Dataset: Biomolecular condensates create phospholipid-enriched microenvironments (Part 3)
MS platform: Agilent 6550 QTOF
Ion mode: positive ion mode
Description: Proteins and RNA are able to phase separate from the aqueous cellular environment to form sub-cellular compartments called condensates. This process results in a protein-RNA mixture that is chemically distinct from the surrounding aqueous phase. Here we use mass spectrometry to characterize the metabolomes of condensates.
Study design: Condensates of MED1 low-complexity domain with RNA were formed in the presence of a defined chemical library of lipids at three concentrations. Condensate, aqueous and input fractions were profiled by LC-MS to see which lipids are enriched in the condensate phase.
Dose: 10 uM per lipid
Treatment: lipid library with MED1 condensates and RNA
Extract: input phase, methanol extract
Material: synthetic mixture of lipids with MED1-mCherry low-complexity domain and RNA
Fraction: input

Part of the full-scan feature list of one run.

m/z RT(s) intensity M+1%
235.180 159 3.3e5 -
551.504 159 1.2e5 41
125.107 159 8.7e4 -
168.999 159 7.1e4 -
174.148 160 7.3e4 -
207.086 160 7.0e4 16
236.077 160 6.9e4 -
116.106 160 6.0e4 -
331.259 161 1.7e5 20
154.085 161 5.2e4 -
315.079 162 5.0e6 10
224.113 162 4.7e5 8
516.208 162 7.7e4 26
196.132 162 6.4e4 -
154.122 162 6.3e4 -
102.127 162 4.7e4 -
331.054 164 1.6e5 -
265.128 164 9.2e4 -
296.101 164 5.9e4 -
223.118 164 5.5e4 -
292.115 165 5.2e4 -
160.061 166 1.5e5 -
293.100 167 1.7e7 13
307.114 167 1.1e5 -
159.078 167 7.4e4 -
132.066 167 5.8e4 -
176.092 168 1.4e5 14
187.072 168 1.1e5 -
321.130 168 1.0e5 -
930.191 168 7.4e4 40
131.082 168 5.0e4 -
192.088 169 1.1e6 8
174.077 171 2.0e6 8
195.124 171 1.1e6 9
294.206 171 2.6e5 -
311.196 171 1.1e5 -
221.118 171 1.0e5 -
217.106 171 8.1e4 -
212.150 171 7.8e4 -
238.117 171 7.0e4 -
259.131 172 4.9e4 -
225.149 172 4.8e4 -
209.118 173 6.2e4 -
204.088 175 6.3e4 -
293.174 176 2.1e6 16
237.113 176 4.8e5 -
325.202 176 1.0e5 -
420.335 177 5.6e4 -
277.200 179 6.3e5 -
307.117 179 9.5e4 -
278.202 183 1.2e5 -
132.073 183 5.1e4 -
139.058 184 7.0e4 -
158.090 184 2.2e5 -
160.068 186 1.5e5 -
259.138 186 8.6e4 -
235.101 188 1.8e5 -
187.080 189 1.1e5 -
189.095 192 2.3e5 -
239.151 197 2.5e6 10
256.178 197 6.2e5 -
245.115 197 7.5e4 -
261.133 198 1.5e5 -
257.180 200 7.9e4 -
293.171 210 1.7e6 -
294.178 210 2.3e5 -
220.170 210 4.7e4 -
295.104 214 3.7e5 -
189.087 216 2.8e5 -
159.077 216 9.4e4 -
187.072 217 1.3e5 -
131.082 218 6.8e4 -
227.176 226 1.9e5 15
300.203 230 3.9e6 13
283.176 230 2.7e6 13
305.157 230 2.5e5 14
60.044 235 5.0e4 -
160.061 252 1.6e5 -
294.209 253 1.6e5 -
247.093 259 5.9e4 -
349.184 273 1.1e5 -
327.202 274 7.9e5 16
344.229 275 4.6e6 14
265.140 294 6.2e4 -
172.097 299 1.6e5 12
294.209 300 1.5e5 -
388.256 320 1.8e6 17
371.228 321 1.1e5 20
294.209 326 1.3e5 -
292.114 335 8.1e4 -
350.059 353 3.5e5 13
432.282 356 9.3e5 20
194.103 371 7.8e4 -
321.130 374 1.9e5 14
294.209 376 1.4e5 -
294.209 382 1.3e5 -
476.308 389 5.7e5 22
453.344 399 2.2e5 26
294.209 413 1.2e5 -
293.101 418 1.7e7 13
520.333 418 2.8e5 26
143.082 422 7.0e4 -
921.244 432 1.1e5 33
317.057 432 7.8e4 -
134.081 435 1.7e5 -
564.360 446 1.5e5 28
235.093 453 3.6e5 -
371.076 458 8.9e4 -
294.178 459 1.7e5 -
608.386 471 8.1e4 32
194.103 473 5.2e6 7
148.097 473 5.6e4 -
127.073 479 7.1e4 -
331.054 486 8.6e4 -
176.055 488 2.4e5 8
190.072 488 1.4e5 9
652.412 495 4.9e4 31
343.296 496 9.5e4 22
315.081 500 1.8e6 11
347.183 501 4.9e4 23
343.111 502 1.3e5 14
333.168 502 6.0e4 19
360.202 505 5.2e4 23
734.571 507 5.0e5 43
514.214 507 8.0e4 27
274.104 510 5.6e4 -
178.071 511 1.1e5 8
180.087 515 1.3e6 7
223.206 517 6.6e4 19
325.202 518 2.3e5 -
294.205 519 1.8e5 -
208.156 519 1.5e5 -
251.237 519 9.4e4 20
311.187 520 3.4e5 20
225.149 520 2.9e5 16
221.118 520 9.0e4 23
219.138 520 4.8e4 -
326.204 521 5.2e4 -
622.446 528 3.8e6 33
264.083 528 4.5e5 11
700.423 529 2.4e5 40
306.130 529 6.5e4 -
234.085 529 6.4e4 -
286.065 531 5.7e4 11
88.039 534 7.1e4 -
134.045 535 2.6e5 5
205.083 537 4.9e4 -
132.066 540 7.4e4 8
355.012 541 2.8e5 11
359.008 541 1.0e5 12
231.062 544 7.0e4 9
289.115 544 6.9e4 12
321.130 550 2.5e6 12
349.018 550 5.9e5 16
697.028 551 5.8e4 36
210.135 555 1.5e5 13
351.229 556 5.6e5 22
164.092 557 9.3e5 7
59.060 557 5.2e5 -
383.255 557 2.3e5 22
369.241 557 1.9e5 23
368.255 557 1.8e5 -
531.489 557 9.6e4 36
335.233 557 8.0e4 23
118.086 557 5.7e4 9
519.488 558 8.0e4 38
343.112 559 1.3e5 16
517.473 560 9.9e4 38
367.094 561 6.0e4 -
503.458 562 1.7e5 32
290.269 562 1.2e5 -
510.321 565 1.3e6 25
291.130 565 5.6e4 -
568.373 565 5.4e4 -
329.097 567 1.5e6 12
261.109 570 8.1e4 -
307.116 571 2.0e7 16
203.103 571 1.5e5 -
385.091 571 1.3e5 17
201.087 571 8.2e4 -
345.070 571 6.5e4 -
174.076 572 1.1e5 -
365.168 575 8.2e5 15
263.088 577 4.8e5 11
249.109 577 4.8e5 11
360.363 580 1.8e5 27
127.050 582 6.7e4 -
416.228 582 5.6e4 24
315.081 583 1.7e5 11
293.099 584 1.6e6 11
351.228 585 4.1e5 20
368.255 585 1.7e5 -
423.431 585 9.4e4 30
332.332 585 3.1e5 26
266.212 585 5.5e4 -
478.322 586 5.4e4 37
205.082 587 7.9e4 -
395.400 589 1.2e5 29
314.096 590 3.8e5 -
292.115 592 9.6e6 -
